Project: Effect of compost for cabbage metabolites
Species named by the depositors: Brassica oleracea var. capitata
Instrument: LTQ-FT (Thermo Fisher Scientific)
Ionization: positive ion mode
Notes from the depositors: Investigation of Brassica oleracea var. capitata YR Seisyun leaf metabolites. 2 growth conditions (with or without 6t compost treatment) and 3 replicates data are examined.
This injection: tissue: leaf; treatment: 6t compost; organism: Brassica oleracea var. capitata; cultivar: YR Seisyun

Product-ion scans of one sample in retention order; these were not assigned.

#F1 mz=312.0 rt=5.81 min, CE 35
284.0 100
269.8 65
246.1 59
248.0 33
204.0 20
247.0 13
283.1 10
206.0 8
177.0 6
210.0 5
249.0 5
211.1 5
227.0 3
179.0 3

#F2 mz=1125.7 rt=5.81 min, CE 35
1066.7 100
1067.6 82
1106.6 25
1107.7 24
1066.0 14
996.7 7
995.7 6
1038.5 4
1039.6 4
1097.7 3
1096.5 3

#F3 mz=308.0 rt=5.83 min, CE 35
280.1 100
244.1 87
266.0 58
202.1 25
245.1 13
209.0 10
208.1 8
175.1 7
238.1 3

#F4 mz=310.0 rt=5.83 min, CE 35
282.0 100
246.1 55
268.0 51
244.0 28
204.0 20
247.1 8
245.2 8
202.0 7
209.1 6
208.2 5
240.2 5
177.0 4
175.0 3
180.2 3
210.2 3

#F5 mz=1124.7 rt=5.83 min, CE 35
1066.6 100
1065.7 91
1106.6 26
1105.6 19
995.6 8
994.6 6
1096.7 4
1038.7 3

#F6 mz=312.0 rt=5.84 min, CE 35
284.0 100
246.1 58
269.9 54
248.0 28
204.0 19
247.1 17
283.2 14
205.9 10
211.2 7
176.9 7
210.1 5
249.1 4
179.1 4

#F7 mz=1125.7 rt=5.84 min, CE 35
1066.6 100
1067.7 69
1106.7 22
1107.7 18
995.6 6
996.7 4
1097.7 3
1096.6 3
1039.7 3

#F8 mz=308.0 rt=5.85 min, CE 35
280.1 100
244.0 79
266.0 55
202.1 25
245.1 9
175.1 8
209.1 6
208.1 5
180.3 3

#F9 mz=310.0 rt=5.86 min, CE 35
281.9 100
246.1 50
268.0 49
244.1 27
204.0 21
245.3 11
202.1 9
247.1 7
209.0 6
208.1 5
177.1 5
175.1 3
239.9 3

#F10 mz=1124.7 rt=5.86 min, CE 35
1066.6 100
1065.7 83
1106.6 24
1105.7 20
994.6 7
995.7 7
1038.6 4
1096.7 4
1095.7 3

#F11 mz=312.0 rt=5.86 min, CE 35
284.0 100
269.9 65
246.1 60
248.1 36
204.0 20
247.2 18
283.1 10
206.1 9
210.1 8
211.1 6
245.2 5
177.1 5
179.0 5
249.2 4
209.1 4
227.1 3
208.3 3
241.9 3

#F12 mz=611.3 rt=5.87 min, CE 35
449.2 100
398.3 87
397.3 44
448.2 43
578.3 28
450.2 16
437.2 14
195.1 13
399.3 13
366.3 11
369.2 9
436.3 7
579.3 7
236.2 6
196.2 6
365.3 6
368.3 5
593.3 4
237.2 3
435.3 3
367.3 3
592.2 3

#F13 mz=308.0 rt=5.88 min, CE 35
280.1 100
244.0 83
265.9 54
202.0 26
245.0 12
208.1 8
209.2 7
175.0 7
180.1 3

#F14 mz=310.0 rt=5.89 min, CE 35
282.1 100
267.9 57
246.1 57
244.1 26
204.0 19
202.1 9
245.2 9
247.1 8
177.0 6
209.2 4
208.1 4
210.2 3

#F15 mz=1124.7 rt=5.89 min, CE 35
1066.6 100
1065.7 72
1106.6 24
1105.6 15
995.5 7
994.6 7
1096.6 4
1038.7 4

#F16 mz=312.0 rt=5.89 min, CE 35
284.1 100
269.9 60
246.1 54
248.1 30
204.0 20
247.1 16
283.0 13
206.0 8
211.2 6
245.2 6
210.1 6
177.1 4
249.1 4
209.1 4
208.1 4
179.1 3

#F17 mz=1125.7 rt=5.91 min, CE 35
1067.6 100
1066.7 66
1107.6 24
1106.7 16
996.6 6
995.7 6
1065.7 6
1097.7 4
1039.6 4

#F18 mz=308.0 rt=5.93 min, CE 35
280.0 100
244.1 85
266.0 50
202.0 30
245.1 11
209.1 10
175.1 8
208.1 7

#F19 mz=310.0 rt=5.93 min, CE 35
282.0 100
246.1 56
268.0 54
244.1 28
204.0 18
202.0 8
247.1 8
245.1 7
209.1 7
208.1 5
177.0 5

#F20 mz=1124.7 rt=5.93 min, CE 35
1066.7 100
1065.7 93
1106.6 23
1105.7 22
995.6 7
994.6 6
1095.7 4
1038.7 4
1096.6 3

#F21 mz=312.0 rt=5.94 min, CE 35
284.0 100
246.1 52
270.0 49
248.0 28
204.1 14
247.1 14
206.1 8
177.1 6
269.2 5
210.0 5
245.5 5
211.1 4
209.0 3

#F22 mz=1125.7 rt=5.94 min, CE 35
1066.6 100
1067.6 92
1107.7 23
1106.7 17
995.5 10
996.6 6
1097.7 4
1039.6 3

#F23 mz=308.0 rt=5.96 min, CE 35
280.1 100
244.1 91
265.9 52
202.0 28
245.1 11
209.1 10
175.0 8
208.1 5
216.1 3
180.2 3

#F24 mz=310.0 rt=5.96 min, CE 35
282.0 100
246.1 59
268.0 55
244.1 28
204.0 22
202.1 8
209.1 8
247.1 8
245.1 7
177.0 6
208.1 4
211.2 3
175.0 3

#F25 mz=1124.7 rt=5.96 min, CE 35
1066.6 100
1065.7 96
1106.6 29
1105.7 22
995.6 8
994.6 6
1095.7 4
1096.6 3
1037.7 3
1038.8 3

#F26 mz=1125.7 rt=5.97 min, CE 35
1066.6 100
1067.6 83
1107.6 21
1106.6 21
995.6 7
996.6 5
1097.6 4
1096.6 3

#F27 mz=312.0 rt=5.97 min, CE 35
283.9 100
246.0 53
270.0 42
248.1 29
204.0 16
247.1 14
206.0 9
210.1 5
177.0 5
211.1 5
245.1 4
249.0 4

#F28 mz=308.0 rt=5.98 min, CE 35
280.0 100
244.0 91
265.9 54
202.1 29
245.1 11
175.1 7
208.2 7
209.2 7
180.2 3
222.9 3

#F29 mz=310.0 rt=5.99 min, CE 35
282.0 100
246.1 56
268.0 56
244.0 28
204.0 19
202.1 11
245.3 10
247.2 6
209.1 6
177.2 6
208.1 5

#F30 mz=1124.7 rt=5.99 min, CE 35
1065.7 100
1066.6 94
1106.6 23
1105.7 23
994.6 7
995.6 7
1037.7 4
1095.6 4
1096.7 4
863.5 3
1038.8 3

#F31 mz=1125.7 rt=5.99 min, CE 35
1067.7 100
1066.7 90
1107.7 28
1106.7 23
1066.0 14
996.7 7
995.7 6
1097.8 4
1039.7 4
1096.8 3

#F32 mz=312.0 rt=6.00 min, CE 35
284.0 100
246.1 59
269.9 56
248.1 34
204.0 20
247.1 18
283.2 14
206.1 11
211.1 7
177.1 5
210.1 5
245.3 5
249.1 4
227.0 3
209.1 3

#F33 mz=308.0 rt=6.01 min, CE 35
280.1 100
244.0 93
265.9 57
202.0 31
245.1 11
209.1 10
175.0 9
208.1 7
238.0 4

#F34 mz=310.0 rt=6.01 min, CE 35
282.0 100
246.1 54
268.0 54
244.0 28
203.9 15
202.0 10
247.1 8
209.2 7
245.2 6
177.1 5
208.1 5
240.0 3

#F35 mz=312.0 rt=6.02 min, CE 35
284.0 100
246.0 60
270.0 46
248.1 32
204.0 18
247.1 14
283.0 10
206.0 8
177.1 7
210.2 6
211.1 6
269.2 6
249.2 5
209.1 3

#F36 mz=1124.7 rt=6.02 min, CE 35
1065.6 100
1066.6 93
1106.6 24
1105.6 22
994.6 8
995.6 7
1038.7 3
1037.7 3
1096.6 3

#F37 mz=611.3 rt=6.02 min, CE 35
449.2 100
398.3 93
448.2 41
397.2 40
578.3 26
450.2 25
399.4 17
195.1 13
437.2 12
579.2 8
436.3 8
369.2 8
366.3 8
365.3 7
196.1 6
236.2 6
368.2 5
593.3 5
367.2 4
237.2 4

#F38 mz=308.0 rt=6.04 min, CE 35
280.0 100
244.0 89
266.0 57
202.0 27
245.0 12
209.2 9
208.1 8
174.9 7
238.0 3
180.1 3

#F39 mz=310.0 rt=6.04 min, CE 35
282.0 100
246.0 59
267.9 49
244.0 27
203.9 19
202.1 9
247.1 7
245.0 7
209.1 5
177.1 5
208.2 4
210.2 3
211.2 3

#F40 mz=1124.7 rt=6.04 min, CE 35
1066.6 100
1065.6 81
1106.7 23
1105.8 20
995.6 6
994.6 5
1038.7 4
1096.6 3

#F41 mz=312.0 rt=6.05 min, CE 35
284.0 100
246.0 64
270.0 52
248.0 29
204.0 22
283.3 14
247.1 13
206.0 7
177.1 6
249.2 5
211.1 5
210.1 5
209.1 4
179.1 3

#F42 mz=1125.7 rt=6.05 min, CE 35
1067.6 100
1066.6 90
1107.7 27
1106.6 21
996.6 7
995.7 6
1097.7 4
1038.7 4
1039.7 4

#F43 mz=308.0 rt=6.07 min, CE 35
280.0 100
244.1 91
266.0 56
202.1 28
245.2 16
208.2 8
175.1 7
209.1 6
238.1 4
216.1 3
180.2 3
223.1 3

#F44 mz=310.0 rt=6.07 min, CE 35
281.9 100
246.1 55
267.9 50
244.0 29
204.0 16
202.0 8
247.2 7
176.9 7
245.2 6
209.1 6
208.1 5
175.0 3
240.0 3

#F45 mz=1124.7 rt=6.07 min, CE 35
1066.6 100
1065.7 89
1106.7 26
1105.7 20
995.6 7
994.6 6
1038.6 4
1096.7 4
1037.7 3

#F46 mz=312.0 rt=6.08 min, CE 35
284.0 100
246.0 63
269.9 60
248.0 29
204.0 22
247.1 15
205.9 12
283.2 11
211.1 6
210.1 5
177.0 5
179.1 4
208.2 4
209.1 4
249.2 3

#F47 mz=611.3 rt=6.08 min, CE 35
449.2 100
398.3 79
448.2 42
397.3 40
450.2 35
399.3 25
578.3 18
579.4 15
437.3 14
195.1 12
366.3 10
369.2 7
436.2 7
196.1 6
236.2 6
368.3 6
365.3 5
593.2 5
577.7 5
367.3 5
237.2 4
438.2 4

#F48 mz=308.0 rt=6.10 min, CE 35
280.0 100
244.0 89
266.0 53
202.1 24
245.1 13
175.0 10
208.2 10
209.1 8
238.0 3

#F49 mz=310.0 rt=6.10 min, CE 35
282.1 100
267.9 55
246.1 50
244.1 30
204.0 19
202.0 9
247.1 8
245.2 7
209.2 7
208.1 6
177.1 5
210.2 3

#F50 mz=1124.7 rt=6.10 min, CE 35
1065.7 100
1066.6 83
1105.7 22
1106.7 21
994.6 7
995.7 6
1037.7 3
1038.7 3
1095.7 3

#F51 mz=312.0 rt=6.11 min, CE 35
284.1 100
246.0 63
270.0 46
248.0 31
204.0 18
247.0 16
283.1 14
206.0 11
211.1 7
269.1 7
210.1 5
177.1 5
209.1 4
249.2 4
242.1 3
179.0 3
